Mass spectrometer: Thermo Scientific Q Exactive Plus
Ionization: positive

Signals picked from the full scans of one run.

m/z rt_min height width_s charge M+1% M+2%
545.584 10.56 7.6e5 4 - - -
525.071 10.56 7.0e5 7 - - -
743.132 10.56 6.7e5 4 3 135 -
718.441 10.56 5.9e5 6 3 117 -
545.081 10.57 2.7e6 4 - - -
407.279 10.59 1.3e6 4 1 25 -
551.667 10.59 1.0e6 6 3 77 -
554.596 10.60 3.0e6 6 - - -
554.346 10.60 2.8e6 6 2 64 -
556.088 10.60 2.7e6 4 - - -
564.350 10.60 2.3e6 4 2 77 -
576.693 10.60 2.2e6 4 3 56 -
555.837 10.60 2.1e6 4 2 84 -
537.323 10.60 1.2e6 9 2 60 -
545.833 10.60 1.2e6 6 2 66 -
519.797 10.60 1.1e6 6 - - -
537.570 10.60 1.1e6 5 - - -
570.683 10.60 9.8e5 4 3 91 -
565.007 10.60 9.5e5 3 - - -
536.078 10.60 9.2e5 6 - - -
556.590 10.60 8.6e5 4 - - -
555.098 10.60 8.2e5 6 - - -
511.284 10.60 6.2e5 6 2 31 -
559.667 10.60 5.1e5 4 3 71 -
568.858 10.61 3.1e6 4 - - -
560.345 10.61 2.9e6 4 1 38 -
564.601 10.61 2.8e6 4 - - -
568.607 10.61 2.5e6 4 2 89 -
560.094 10.61 2.1e6 4 2 87 -
573.616 10.61 2.0e6 4 - - -
548.299 10.61 1.4e6 8 2 52 -
550.340 10.61 1.3e6 4 - - -
546.083 10.61 1.2e6 5 - - -
550.089 10.61 1.1e6 6 2 67 -
541.576 10.61 1.0e6 5 2 70 -
569.360 10.61 1.0e6 4 - - -
541.827 10.61 1.0e6 4 1 31 20
560.846 10.61 9.1e5 4 - - -
565.103 10.61 8.4e5 4 - - -
757.807 10.61 5.7e5 4 3 104 -
576.822 10.63 2.2e6 5 2 58 -
568.309 10.63 1.3e6 5 2 52 -
464.285 10.63 6.0e5 4 - - -
561.096 10.64 1.2e6 6 2 67 -
566.105 10.64 9.5e5 5 - - -
576.109 10.64 8.7e5 4 - - -
547.084 10.64 7.6e5 6 2 35 -
580.368 10.64 7.3e5 4 - - -
565.603 10.65 3.2e6 5 - - -
579.865 10.65 3.0e6 4 - - -
571.351 10.65 2.8e6 4 - - -
565.353 10.65 2.6e6 6 2 66 -
575.608 10.65 2.6e6 4 - - -
591.034 10.65 2.4e6 4 3 90 -
567.095 10.65 2.3e6 4 2 36 -
579.614 10.65 2.2e6 4 2 81 -
566.844 10.65 2.1e6 4 2 75 -
571.101 10.65 2.1e6 4 2 86 -
584.622 10.65 2.0e6 4 - - -
575.358 10.65 2.0e6 4 2 78 -
552.833 10.65 1.2e6 5 1 27 -
585.359 10.65 1.1e6 5 3 77 -
556.839 10.65 1.1e6 6 2 70 -
557.090 10.65 1.1e6 5 - - -
548.576 10.65 1.0e6 4 - - -
552.582 10.65 1.0e6 4 2 69 -
548.326 10.65 8.7e5 5 2 72 -
579.683 10.65 7.6e5 4 3 90 -
571.853 10.65 7.5e5 4 - - -
566.340 10.65 7.5e5 6 3 93 -
574.007 10.65 6.0e5 4 3 91 -
772.482 10.65 5.3e5 4 3 108 -
541.309 10.68 2.4e6 6 2 44 -
570.312 10.68 1.4e6 7 2 62 -
195.138 10.68 7.7e5 12 - - -
533.298 10.68 6.4e5 6 - - -
576.359 10.69 2.8e6 10 2 63 -
576.610 10.69 2.8e6 6 2 37 -
590.871 10.69 2.7e6 4 - - -
582.358 10.69 2.6e6 4 - - -
590.621 10.69 2.4e6 3 2 82 -
586.615 10.69 2.4e6 4 - - -
578.101 10.69 2.3e6 3 - - -
586.363 10.69 2.3e6 4 2 78 -
582.107 10.69 2.3e6 4 2 74 -
598.835 10.69 2.2e6 5 2 55 -
577.850 10.69 1.9e6 4 2 73 -
572.103 10.69 1.3e6 6 2 57 -
568.097 10.69 1.3e6 4 - - -
563.841 10.69 1.2e6 4 1 25 -
572.354 10.69 1.1e6 6 - - -
590.322 10.69 1.1e6 5 2 64 -
559.584 10.69 1.0e6 5 1 29 -
567.846 10.69 9.9e5 6 2 93 -
558.091 10.69 9.6e5 6 - - -
563.590 10.69 9.6e5 6 2 82 -
559.333 10.69 9.5e5 6 2 68 -
582.860 10.69 8.7e5 3 - - -
587.116 10.69 8.2e5 3 - - -
578.604 10.69 7.3e5 3 - - -
303.170 10.69 5.5e5 5 - - -
465.887 10.69 5.5e5 3 - - -
462.683 10.69 5.4e5 4 - - -
605.709 10.71 2.4e6 4 3 88 -
163.039 10.71 2.1e6 6 1 10 -
84.081 10.71 1.2e6 325 1 8 -
600.034 10.71 1.0e6 3 1 18 -
581.019 10.71 8.4e5 6 3 90 -
594.693 10.71 7.0e5 4 3 56 -
588.683 10.71 6.1e5 4 3 89 -
600.703 10.71 5.1e5 4 - - -
602.380 10.72 6.7e5 5 - - -
570.339 10.72 6.4e5 6 2 81 -
462.233 10.72 5.2e5 4 - - -
474.693 10.72 5.1e5 4 - - -
764.406 10.72 5.0e5 4 - - -
478.299 10.72 5.0e5 4 - - -
605.883 10.73 4.3e6 4 2 91 -
587.616 10.73 2.5e6 6 2 47 -
587.365 10.73 2.2e6 6 2 80 -
601.878 10.73 2.1e6 4 - - -
601.627 10.73 1.8e6 4 2 79 -
597.621 10.73 1.8e6 4 - - -
606.636 10.73 1.8e6 4 - - -
593.365 10.73 1.7e6 4 2 42 -
589.108 10.73 1.7e6 4 2 38 -
588.857 10.73 1.6e6 4 2 65 -
597.370 10.73 1.5e6 4 2 78 -
593.114 10.73 1.4e6 4 2 80 -
583.360 10.73 1.2e6 6 - - -
488.514 10.73 1.1e6 3 - - -
569.098 10.73 1.0e6 6 - - -
574.847 10.73 9.8e5 4 2 39 -
579.103 10.73 9.4e5 5 - - -
570.590 10.73 8.3e5 5 - - -
488.715 10.73 8.2e5 3 - - -
474.893 10.73 8.1e5 3 - - -
574.596 10.73 8.0e5 5 2 84 -
471.488 10.73 7.6e5 4 - - -
488.314 10.73 6.4e5 4 - - -
598.122 10.73 6.3e5 4 - - -
471.287 10.73 5.6e5 4 - - -
592.325 10.75 1.2e6 8 2 53 -
614.709 10.75 7.0e5 4 3 93 -
603.693 10.75 5.4e5 4 - - -
609.034 10.75 5.4e5 5 - - -
629.361 10.76 4.6e6 5 2 66 -
617.141 10.76 4.3e6 4 2 40 -
598.372 10.76 2.1e6 6 2 87 -
620.385 10.76 2.1e6 9 3 85 -
497.319 10.76 1.8e6 4 - - -
620.848 10.76 1.7e6 5 2 57 -
608.627 10.76 1.7e6 4 2 37 -
612.884 10.76 1.6e6 4 - - -
612.633 10.76 1.4e6 4 2 84 -
604.120 10.76 1.3e6 4 2 85 -
563.823 10.76 1.2e6 5 2 43 -
497.520 10.76 1.2e6 4 - - -
599.863 10.76 1.2e6 4 2 88 -
608.376 10.76 1.2e6 4 2 91 -
612.334 10.76 1.0e6 5 2 67 -
483.698 10.76 9.5e5 4 - - -
480.293 10.76 9.3e5 4 - - -
554.809 10.76 8.7e5 6 2 67 -
493.914 10.76 8.3e5 3 - - -
579.853 10.76 7.8e5 5 2 79 -
595.694 10.76 7.2e5 6 3 87 -
487.103 10.76 7.1e5 4 - - -
483.497 10.76 6.5e5 4 - - -
483.899 10.76 6.2e5 4 - - -
486.903 10.76 6.2e5 4 - - -
490.509 10.76 5.9e5 3 - - -
497.721 10.76 5.9e5 3 - - -
613.386 10.76 5.3e5 4 - - -
493.714 10.76 5.1e5 4 - - -
490.709 10.76 5.1e5 3 - - -
616.890 10.77 3.4e6 4 2 92 -
598.623 10.77 2.6e6 5 - - -
497.119 10.77 1.5e6 4 - - -
604.371 10.77 1.5e6 4 2 40 -
600.114 10.77 1.5e6 4 - - -
594.363 10.77 9.3e5 7 - - -
581.596 10.77 8.7e5 4 - - -
599.124 10.77 8.5e5 5 - - -
590.110 10.77 8.4e5 4 - - -
594.115 10.77 8.4e5 6 2 74 -
480.092 10.77 8.3e5 4 - - -
585.602 10.77 8.0e5 5 2 71 -
589.859 10.77 7.9e5 6 2 89 -
580.104 10.77 7.3e5 6 2 41 -
585.854 10.77 6.7e5 4 - - -
480.494 10.77 5.7e5 4 - - -
609.329 10.77 5.4e5 5 1 39 -
508.311 10.77 5.0e5 4 - - -
442.316 10.79 1.5e6 4 1 31 -
371.258 10.79 1.1e6 3 - - -
628.147 10.80 2.6e6 4 2 43 -
506.125 10.80 2.3e6 4 - - -
627.896 10.80 2.3e6 4 2 88 -
505.924 10.80 1.8e6 4 - - -
635.060 10.80 1.4e6 4 3 91 -
623.891 10.80 1.3e6 4 - - -
615.378 10.80 1.2e6 5 2 37 -
615.127 10.80 1.1e6 4 2 68 -
611.121 10.80 1.1e6 4 2 43 -
623.640 10.80 1.1e6 4 2 77 -
619.634 10.80 1.1e6 4 2 39 -
610.870 10.80 1.1e6 3 2 95 -
492.504 10.80 9.9e5 3 - - -
489.098 10.80 9.2e5 4 - - -
506.526 10.80 9.1e5 4 - - -
619.384 10.80 8.8e5 4 2 93 -
492.302 10.80 8.5e5 3 - - -
488.898 10.80 7.9e5 4 - - -
502.719 10.80 7.5e5 5 - - -
495.909 10.80 7.4e5 4 - - -
499.113 10.80 7.2e5 4 - - -
489.299 10.80 6.8e5 5 - - -
502.519 10.80 6.7e5 4 - - -
492.704 10.80 6.2e5 4 - - -
481.055 10.80 5.8e5 4 - - -
502.920 10.80 5.5e5 4 - - -
629.385 10.80 5.3e5 4 3 97 -
610.368 10.80 5.3e5 7 3 90 -
609.629 10.81 1.9e6 6 2 41 -
609.379 10.81 1.8e6 6 2 79 -
506.325 10.81 1.6e6 4 - - -
614.338 10.81 1.1e6 7 2 63 -
605.373 10.81 8.7e5 5 - - -
601.116 10.81 7.6e5 6 - - -
596.860 10.81 7.2e5 4 1 39 -
605.122 10.81 7.1e5 6 2 71 -
591.111 10.81 6.8e5 6 2 39 -
600.866 10.81 6.7e5 6 2 70 -
596.609 10.81 6.5e5 5 2 76 -
499.314 10.81 6.4e5 4 1 47 -
592.603 10.81 6.0e5 5 - - -
495.708 10.81 5.5e5 4 - - -
592.352 10.81 5.2e5 6 2 89 -
651.374 10.83 4.4e6 4 2 61 -
585.335 10.83 2.0e6 6 2 56 -
642.861 10.83 1.3e6 4 2 67 -
634.347 10.83 8.4e5 4 2 58 -
576.822 10.83 8.3e5 6 2 55 -
602.117 10.83 7.2e5 6 2 41 -
515.532 10.83 5.1e5 4 - - -
514.930 10.84 3.0e6 3 - - -
514.729 10.84 2.6e6 3 - - -
639.154 10.84 2.4e6 3 2 42 -
515.131 10.84 2.3e6 3 - - -
638.903 10.84 2.2e6 3 2 92 -
620.636 10.84 1.9e6 5 - - -
515.331 10.84 1.3e6 3 - - -
620.887 10.84 1.3e6 5 - - -
497.904 10.84 1.1e6 3 - - -
626.384 10.84 1.1e6 3 2 39 -
634.897 10.84 1.1e6 3 - - -
511.525 10.84 1.1e6 3 - - -
501.309 10.84 1.0e6 4 - - -
622.127 10.84 1.0e6 3 2 40 -
501.108 10.84 9.5e5 3 - - -
504.714 10.84 9.3e5 3 - - -
621.876 10.84 9.2e5 3 2 69 -
626.133 10.84 9.1e5 4 2 80 -
630.390 10.84 9.0e5 3 2 66 -
630.641 10.84 8.8e5 4 2 40 -
634.647 10.84 8.5e5 3 2 93 -
498.104 10.84 8.0e5 3 - - -
511.324 10.84 7.9e5 3 - - -
508.119 10.84 7.5e5 3 - - -
504.513 10.84 7.2e5 3 - - -
511.725 10.84 7.2e5 3 - - -
303.170 10.84 7.1e5 4 - - -
507.919 10.84 7.0e5 3 - - -
621.138 10.84 6.5e5 5 - - -
501.509 10.84 6.5e5 5 - - -
497.703 10.84 6.3e5 4 - - -
616.129 10.84 6.0e5 6 2 74 -
504.915 10.84 5.8e5 4 - - -
508.320 10.84 5.5e5 3 - - -
603.359 10.84 5.3e5 10 2 71 -
607.867 10.84 5.1e5 3 - - -
287.055 10.85 4.1e6 4 1 16 -
649.736 10.85 1.1e6 4 3 104 -
491.810 10.85 9.1e5 5 2 52 -
492.061 10.85 7.5e5 4 - - -
612.123 10.85 7.3e5 5 - - -
616.380 10.85 7.1e5 5 - - -
625.044 10.85 6.5e5 6 3 95 -
601.866 10.85 6.5e5 6 2 78 -
607.616 10.85 5.4e5 5 2 91 -
603.609 10.85 5.2e5 5 1 42 -
510.114 10.87 1.1e6 4 - - -
645.904 10.87 9.7e5 4 - - -
510.314 10.87 8.5e5 4 - - -
520.530 10.87 8.4e5 4 - - -
517.125 10.87 7.2e5 4 - - -
637.139 10.87 7.1e5 4 2 87 -
613.123 10.87 5.9e5 6 - - -
645.653 10.87 5.8e5 4 2 83 -
513.720 10.87 5.3e5 4 - - -
673.387 10.88 3.7e6 5 2 70 -
523.735 10.88 3.4e6 4 - - -
523.534 10.88 2.7e6 4 - - -
523.935 10.88 2.4e6 4 - - -
650.160 10.88 1.6e6 4 2 42 -
631.642 10.88 1.6e6 6 - - -
649.909 10.88 1.4e6 4 2 105 -
524.136 10.88 1.3e6 4 - - -
631.391 10.88 1.3e6 6 2 83 -
664.874 10.88 1.2e6 5 2 69 -
520.330 10.88 1.1e6 4 - - -
506.709 10.88 1.0e6 4 - - -
636.351 10.88 9.4e5 8 2 62 -
516.924 10.88 9.3e5 4 - - -
513.519 10.88 8.6e5 4 - - -
633.133 10.88 8.3e5 4 1 58 -
506.508 10.88 8.1e5 4 1 51 -
641.647 10.88 7.9e5 4 - - -
637.390 10.88 7.9e5 4 - - -
509.913 10.88 7.7e5 4 - - -
506.909 10.88 7.6e5 4 - - -
520.129 10.88 7.4e5 4 - - -
508.921 10.88 7.3e5 5 - - -
516.724 10.88 7.3e5 4 - - -
656.360 10.88 6.9e5 5 2 66 -
641.396 10.88 6.8e5 4 2 94 -
513.318 10.88 6.5e5 4 - - -
508.720 10.88 6.5e5 5 - - -
632.882 10.88 6.4e5 4 2 85 -
627.386 10.88 6.1e5 5 - - -
509.121 10.88 5.6e5 3 - - -
623.129 10.88 5.4e5 6 - - -
632.144 10.88 5.4e5 5 - - -
627.135 10.88 5.3e5 5 2 81 -
612.873 10.88 5.2e5 6 2 94 -
618.873 10.88 5.0e5 5 2 57 -
607.348 10.89 1.8e6 5 2 56 -
250.112 10.89 1.2e6 4 - - -
503.067 10.89 1.2e6 4 - - -
502.817 10.89 1.2e6 4 2 52 -
598.835 10.89 8.0e5 4 2 51 -
664.411 10.89 7.6e5 9 3 99 -
614.616 10.89 5.2e5 4 1 32 -
639.720 10.89 5.2e5 6 3 99 -
532.540 10.91 3.6e6 3 - - -
532.340 10.91 3.1e6 3 - - -
532.741 10.91 2.6e6 3 - - -
532.941 10.91 1.7e6 3 - - -
661.167 10.91 1.6e6 3 - - -
529.135 10.91 1.4e6 3 - - -
523.338 10.91 1.4e6 4 1 48 -
660.916 10.91 1.3e6 3 2 83 -
642.649 10.91 1.2e6 5 2 41 -
518.919 10.91 1.2e6 5 - - -
518.718 10.91 1.2e6 3 - - -
515.514 10.91 1.2e6 4 - - -
525.730 10.91 1.1e6 3 - - -
519.120 10.91 1.0e6 3 - - -
642.398 10.91 1.0e6 5 2 92 -
522.324 10.91 9.1e5 4 - - -
528.934 10.91 9.1e5 3 - - -
525.529 10.91 9.1e5 3 - - -
515.714 10.91 9.1e5 3 - - -
529.336 10.91 9.0e5 3 - - -
525.930 10.91 8.6e5 3 - - -
522.124 10.91 8.4e5 3 - - -
515.313 10.91 7.9e5 4 - - -
652.654 10.91 7.7e5 4 2 51 -
522.525 10.91 7.6e5 3 - - -
648.397 10.91 7.5e5 3 2 49 -
656.910 10.91 7.4e5 3 - - -
644.140 10.91 6.9e5 3 - - -
652.402 10.91 6.8e5 3 2 69 -
643.889 10.91 6.0e5 3 2 84 -
661.668 10.91 5.9e5 3 - - -
656.659 10.91 5.5e5 5 2 104 -
519.320 10.91 5.4e5 3 - - -
533.142 10.91 5.4e5 3 - - -
648.146 10.91 5.3e5 5 2 97 -
526.131 10.91 5.1e5 3 - - -
529.536 10.91 5.1e5 6 - - -
517.726 10.92 9.3e5 6 - - -
517.927 10.92 8.2e5 5 - - -
517.525 10.92 7.6e5 7 - - -
527.724 10.93 1.3e6 4 - - -
537.940 10.93 1.3e6 4 - - -
513.823 10.93 1.3e6 4 2 69 -
524.118 10.93 1.1e6 4 - - -
524.319 10.93 1.1e6 4 - - -
530.929 10.93 7.4e5 4 - - -
524.720 10.93 6.5e5 4 - - -
678.373 10.93 5.6e5 4 2 76 -
624.131 10.93 5.3e5 6 - - -
425.586 10.93 5.0e5 4 3 66 -
541.345 10.95 4.2e6 4 - - -
695.400 10.95 3.4e6 4 2 65 -
541.546 10.95 3.1e6 4 - - -
541.145 10.95 2.7e6 4 - - -
541.747 10.95 1.6e6 4 - - -
